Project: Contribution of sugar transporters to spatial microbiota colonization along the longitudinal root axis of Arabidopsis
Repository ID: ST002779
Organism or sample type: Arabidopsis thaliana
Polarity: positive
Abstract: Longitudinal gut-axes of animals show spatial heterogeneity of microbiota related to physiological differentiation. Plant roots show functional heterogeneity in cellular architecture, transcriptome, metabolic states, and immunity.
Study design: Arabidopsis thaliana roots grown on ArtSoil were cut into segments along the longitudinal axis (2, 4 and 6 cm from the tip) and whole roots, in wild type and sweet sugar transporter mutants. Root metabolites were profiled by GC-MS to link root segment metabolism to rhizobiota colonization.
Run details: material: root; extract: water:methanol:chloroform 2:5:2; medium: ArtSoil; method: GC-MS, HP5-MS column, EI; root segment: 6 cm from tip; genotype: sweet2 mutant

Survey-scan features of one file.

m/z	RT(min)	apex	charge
257.0	16.89	1.7e3	-
264.1	16.89	1.4e3	-
98.0	16.90	1.6e3	-
130.0	16.90	2.0e3	-
160.1	16.90	2.9e3	-
262.1	16.91	2.2e3	-
402.3	16.91	1.5e3	1
80.0	16.91	3.2e3	-
108.1	16.91	3.1e3	-
94.0	16.91	2.3e3	-
337.2	16.91	1.7e3	-
163.0	16.91	1.4e3	-
136.0	16.91	1.4e3	-
95.1	16.92	4.8e3	-
93.0	16.92	3.6e3	-
107.0	16.92	2.8e3	-
121.0	16.92	2.5e3	-
91.0	16.92	2.4e3	-
173.0	16.92	1.4e3	-
357.1	16.92	1.8e3	1
129.0	16.93	6.0e3	-
340.2	16.93	1.9e3	-
337.2	16.96	1.9e3	1
113.9	16.96	1.4e3	-
262.1	16.96	2.9e3	-
189.0	16.96	2.3e3	-
202.0	16.96	1.7e3	-
217.1	16.97	7.9e3	-
364.2	16.97	3.0e3	-
394.1	16.97	2.6e3	-
393.1	16.97	2.0e3	-
221.0	16.97	2.0e3	-
365.1	16.97	1.7e3	1
336.1	16.97	1.6e3	-
219.0	16.97	1.4e3	-
305.0	16.97	2.0e3	-
372.1	16.99	1.9e3	1
357.2	16.99	9.7e3	1
70.1	17.05	8.0e3	-
173.1	17.05	5.2e3	-
96.0	17.05	4.9e3	-
213.1	17.05	4.8e3	1
87.0	17.05	3.5e3	-
168.1	17.05	2.5e3	-
312.2	17.05	2.2e3	-
175.0	17.05	1.8e3	-
88.0	17.05	1.8e3	-
94.0	17.05	1.8e3	-
136.0	17.05	1.5e3	-
271.2	17.05	1.2e4	1
85.1	17.05	1.1e4	-
84.1	17.05	1.1e4	-
72.1	17.05	1.1e4	-
109.1	17.05	1.0e4	-
61.0	17.05	9.5e3	1
105.0	17.05	9.1e3	-
215.1	17.05	9.1e3	1
99.1	17.05	8.8e3	-
89.0	17.05	8.7e3	-
188.1	17.05	8.3e3	-
112.1	17.05	8.0e3	-
135.1	17.05	6.8e3	-
229.1	17.05	6.1e3	-
199.1	17.05	6.0e3	-
311.2	17.05	5.1e3	-
93.0	17.05	5.1e3	-
121.1	17.05	5.0e3	1
283.2	17.05	4.8e3	1
285.2	17.05	4.8e3	1
101.0	17.05	4.7e3	-
223.2	17.05	4.7e3	-
82.1	17.05	4.6e3	-
157.0	17.05	4.6e3	-
115.0	17.05	4.5e3	-
174.1	17.05	4.5e3	-
203.1	17.05	4.4e3	-
125.1	17.05	4.3e3	-
355.3	17.05	4.3e3	-
123.1	17.05	3.6e3	-
91.0	17.05	3.5e3	-
113.0	17.05	3.5e3	-
86.0	17.05	3.4e3	-
339.3	17.05	3.3e3	-
210.1	17.05	3.0e3	-
110.1	17.05	2.6e3	-
189.0	17.05	2.6e3	-
139.1	17.05	2.5e3	-
153.0	17.05	2.4e3	-
140.1	17.05	2.2e3	-
256.0	17.05	1.9e3	-
266.1	17.05	1.8e3	-
325.2	17.05	1.6e3	-
124.1	17.05	1.4e3	-
241.1	17.06	1.0e4	-
327.2	17.06	7.8e3	1
154.1	17.06	5.1e3	-
68.1	17.06	4.3e3	-
107.0	17.06	4.1e3	-
269.1	17.06	3.9e3	-
200.1	17.06	2.0e3	-
167.1	17.06	2.0e3	-
163.0	17.06	1.8e3	-
237.1	17.06	1.7e3	-
90.0	17.06	1.7e3	-
224.2	17.06	1.6e3	-
196.1	17.06	1.3e3	-
151.0	17.06	1.3e3	-
177.0	17.06	1.7e3	-
137.1	17.06	1.6e3	-
267.0	17.06	1.5e3	-
265.1	17.06	1.5e3	-
291.1	17.08	2.6e3	-
205.0	17.09	2.3e3	-
255.1	17.09	6.6e3	-
169.0	17.09	3.0e3	-
306.1	17.09	1.7e3	-
217.1	17.09	6.7e3	-
398.1	17.09	6.6e3	1
422.1	17.09	6.1e3	-
369.1	17.09	5.8e3	-
239.0	17.09	5.2e3	1
318.1	17.09	5.0e3	1
204.0	17.09	4.9e3	-
225.0	17.09	3.3e3	-
407.1	17.09	3.3e3	1
423.1	17.09	3.2e3	-
181.0	17.09	3.0e3	-
370.1	17.09	3.0e3	-
394.1	17.09	2.9e3	1
373.1	17.09	2.9e3	1
387.1	17.09	2.6e3	1
389.1	17.09	2.5e3	1
142.0	17.09	2.0e3	-
432.2	17.09	2.0e3	-
383.1	17.09	1.9e3	1
226.0	17.09	1.8e3	-
331.0	17.09	1.7e3	-
367.1	17.09	1.6e3	1
191.1	17.10	1.0e4	1
270.1	17.10	5.1e3	-
230.1	17.10	4.6e3	-
345.1	17.10	3.8e3	-
305.1	17.10	3.7e3	-
497.1	17.10	2.6e3	1
245.1	17.10	2.5e3	-
308.1	17.10	2.4e3	-
231.0	17.10	1.8e3	-
424.1	17.10	1.6e3	1
332.1	17.10	1.4e3	-
587.3	17.10	5.7e3	1
433.2	17.10	2.4e3	1
254.0	17.10	1.4e3	-
190.0	17.11	1.4e3	-
100.0	17.12	6.9e3	-
154.0	17.12	3.8e3	-
114.0	17.12	2.8e3	-
140.0	17.12	1.8e3	-
232.1	17.12	1.8e3	-
174.0	17.12	1.4e3	-
170.0	17.12	1.3e3	-
115.0	17.12	5.7e3	-
218.1	17.12	5.5e3	-
155.0	17.12	5.0e3	-
157.0	17.12	4.9e3	-
297.1	17.12	4.3e3	-
274.1	17.12	4.0e3	1
216.0	17.12	3.8e3	-
139.0	17.12	2.7e3	-
346.1	17.12	2.6e3	-
188.0	17.12	2.6e3	-
141.0	17.12	2.3e3	-
102.0	17.12	2.3e3	-
219.1	17.12	2.2e3	-
197.0	17.12	2.1e3	-
195.0	17.12	2.1e3	-
158.0	17.12	2.0e3	-
172.0	17.12	1.9e3	-
252.0	17.12	1.8e3	-
298.1	17.12	1.8e3	-
347.1	17.12	1.6e3	-
260.1	17.12	1.3e3	-
324.1	17.12	5.2e3	-
244.1	17.12	5.2e3	-
516.3	17.12	4.7e3	1
210.1	17.12	4.5e3	-
259.1	17.12	4.0e3	-
426.2	17.12	3.4e3	1
488.2	17.12	3.3e3	1
258.0	17.12	2.4e3	-
531.3	17.12	2.2e3	1
182.0	17.12	2.1e3	-
144.0	17.12	1.4e3	-
284.0	17.12	1.3e3	-
178.9	17.13	2.1e3	-
67.0	17.17	1.3e3	-
172.0	17.19	4.8e3	-
189.0	17.19	2.9e3	-
89.0	17.19	1.5e3	-
277.1	17.19	1.3e3	-
394.2	17.20	4.0e3	-
393.1	17.20	2.5e3	-
173.0	17.20	2.1e3	-
235.0	17.20	2.0e3	-
365.1	17.20	1.9e3	-
395.1	17.20	1.8e3	1
306.0	17.20	1.4e3	-
305.1	17.20	2.4e3	-
364.2	17.20	2.4e3	-
221.0	17.20	2.2e3	-
245.0	17.20	1.4e3	-
233.0	17.20	1.3e3	-
81.0	17.21	2.5e3	-
263.1	17.21	1.4e3	-
331.1	17.21	1.7e3	-
253.0	17.27	4.6e3	1
327.0	17.29	2.9e3	1
279.0	17.29	1.6e3	-
489.0	17.29	1.3e3	1
431.1	17.29	9.4e3	1
341.0	17.29	7.5e3	1
267.0	17.29	3.8e3	-
415.0	17.29	3.6e3	1
401.0	17.29	3.5e3	1
205.0	17.29	2.2e3	-
265.0	17.29	2.0e3	-
503.1	17.29	1.9e3	-
295.1	17.29	5.9e3	1
324.9	17.29	2.5e3	1
369.1	17.29	2.4e3	1
267.9	17.29	1.3e3	-
70.0	17.32	2.5e3	-
152.1	17.33	2.0e3	-
123.1	17.33	1.6e3	-
284.2	17.33	4.5e3	1
361.2	17.37	4.0e3	1
331.1	17.38	1.7e3	-
204.0	17.38	1.4e3	-
368.1	17.38	1.6e3	-
161.0	17.39	1.9e3	-
117.0	17.39	7.3e3	1
116.0	17.39	3.3e3	-
101.0	17.39	2.0e3	-
66.9	17.41	1.6e3	-
85.1	17.42	2.9e3	-
71.1	17.43	4.1e3	-
99.0	17.43	1.5e3	-
113.0	17.43	1.6e3	-
393.1	17.55	3.2e3	1
334.1	17.55	2.1e3	1
98.0	17.57	2.8e3	-
194.0	17.58	1.5e3	-
319.1	17.61	2.2e3	-
290.1	17.62	5.0e3	1
156.0	17.62	1.7e3	-
342.1	17.62	2.6e3	-
205.0	17.63	2.1e3	-
221.0	17.69	3.1e3	1
295.0	17.69	1.5e3	-
204.0	17.70	2.7e3	-
245.0	17.72	1.4e3	1
355.2	17.79	1.8e3	-
204.0	17.80	3.5e3	-
315.1	17.83	9.9e3	1
299.1	17.83	8.9e3	1
217.1	17.83	7.5e3	-
314.0	17.83	1.4e3	-
247.1	17.83	2.4e3	-
357.1	17.83	2.4e3	1
157.0	17.83	1.4e3	-
387.1	17.84	5.8e3	1
129.0	17.84	2.8e3	-
160.0	17.84	1.7e3	-
331.0	17.84	1.5e3	-
129.0	17.91	5.1e3	-
157.0	17.91	3.1e3	-
218.0	17.91	2.8e3	-
161.0	17.91	2.5e3	-
130.0	17.91	1.9e3	-
205.0	17.91	1.6e3	-
219.0	17.91	1.5e3	-
217.1	17.91	9.3e3	-
160.0	17.91	5.3e3	-
204.0	17.91	3.6e3	-
116.0	17.91	2.6e3	-
331.1	17.91	2.5e3	-
101.0	17.91	2.2e3	-
210.9	17.91	2.0e3	-
189.0	17.91	2.0e3	-
89.0	17.91	1.6e3	-
186.0	17.91	1.5e3	-
231.0	17.91	1.4e3	-
247.1	17.92	7.4e3	1
315.1	17.92	7.0e3	1
357.1	17.92	6.3e3	1
314.1	17.92	3.0e3	-
471.1	17.92	2.4e3	1
283.0	17.92	1.7e3	-
143.0	17.92	1.3e3	-
230.0	17.92	1.4e3	-
116.0	18.00	1.4e3	-
285.2	18.02	2.5e3	1
83.0	18.02	1.3e3	-
417.1	18.02	1.7e3	1
245.0	18.02	1.3e3	-
205.0	18.02	1.6e3	-
315.0	18.03	2.0e3	1
247.0	18.04	1.8e3	1
387.1	18.05	4.1e3	1
299.0	18.05	4.4e3	1
113.0	18.08	1.6e3	-
71.1	18.09	3.9e3	-
99.1	18.09	1.6e3	-
85.1	18.09	3.2e3	-
219.0	18.17	2.0e3	-
204.0	18.18	5.6e3	-
305.1	18.18	1.6e3	-
292.1	18.18	1.5e3	-
239.1	18.20	2.3e3	1
119.0	18.23	1.5e3	-
324.9	18.23	2.1e3	-
145.0	18.23	1.5e3	-
341.0	18.24	7.8e3	1
415.0	18.24	3.9e3	1
369.1	18.24	3.1e3	-
87.0	18.24	1.9e3	-
206.0	18.24	1.8e3	-
503.2	18.24	9.9e3	1
295.1	18.24	8.0e3	1
431.1	18.24	6.8e3	1
505.2	18.24	4.2e3	1
218.1	18.24	3.0e3	-
401.0	18.24	2.8e3	-
433.2	18.24	2.4e3	1
279.0	18.24	1.5e3	-
370.1	18.24	1.4e3	-
398.9	18.24	1.3e3	-
269.0	18.24	1.3e3	-
402.0	18.24	1.3e3	-
191.0	18.24	1.0e4	1
103.0	18.24	5.2e3	-
266.9	18.24	3.6e3	1
326.9	18.24	3.1e3	-
259.1	18.24	2.7e3	-
265.0	18.24	2.2e3	-
489.0	18.24	1.3e3	1
475.0	18.24	1.3e3	-
331.1	18.25	6.2e3	1
205.1	18.25	5.0e3	-
319.1	18.25	3.2e3	-
307.1	18.25	3.0e3	-
189.0	18.25	1.6e3	-
97.0	18.25	1.6e3	-
219.0	18.25	1.5e3	-
320.1	18.25	1.5e3	-
421.2	18.25	2.7e3	-
305.1	18.25	2.4e3	-
262.1	18.25	1.9e3	-
204.1	18.26	6.6e3	-
129.0	18.26	3.6e3	-
299.1	18.27	4.1e3	1
315.0	18.27	1.6e3	-
387.1	18.27	3.1e3	1
117.0	18.36	4.0e3	-
145.0	18.36	1.5e3	-
132.0	18.37	2.5e3	-
369.3	18.37	2.4e3	1
218.0	18.37	2.6e3	-
116.0	18.38	1.3e3	-
331.1	18.41	1.7e3	-
262.0	18.41	1.3e3	-
307.1	18.42	1.3e3	-
307.1	18.47	1.4e3	-
182.1	18.48	1.6e3	-
197.0	18.52	2.9e3	1
233.0	18.52	1.4e3	-
270.0	18.52	1.4e3	-
331.1	18.52	2.6e3	-
389.1	18.55	2.9e3	1
318.1	18.55	1.2e4	-
299.0	18.55	7.8e3	1
388.1	18.55	1.7e3	-
315.1	18.56	8.9e3	1
319.1	18.56	4.3e3	-
387.1	18.56	3.9e3	-
320.1	18.56	2.0e3	1
343.1	18.56	1.6e3	-
204.0	18.56	4.2e3	-
221.0	18.63	2.5e3	1
295.0	18.64	1.4e3	1
205.0	18.64	2.0e3	-
204.1	18.65	6.7e3	-
361.1	18.65	2.1e3	1
218.0	18.66	2.2e3	-
129.0	18.71	3.2e3	-
201.0	18.72	1.5e3	-
245.0	18.77	1.3e3	-
430.1	18.77	2.9e3	1
360.1	18.77	2.4e3	1
205.0	18.78	2.3e3	-
156.9	18.95	1.6e3	-
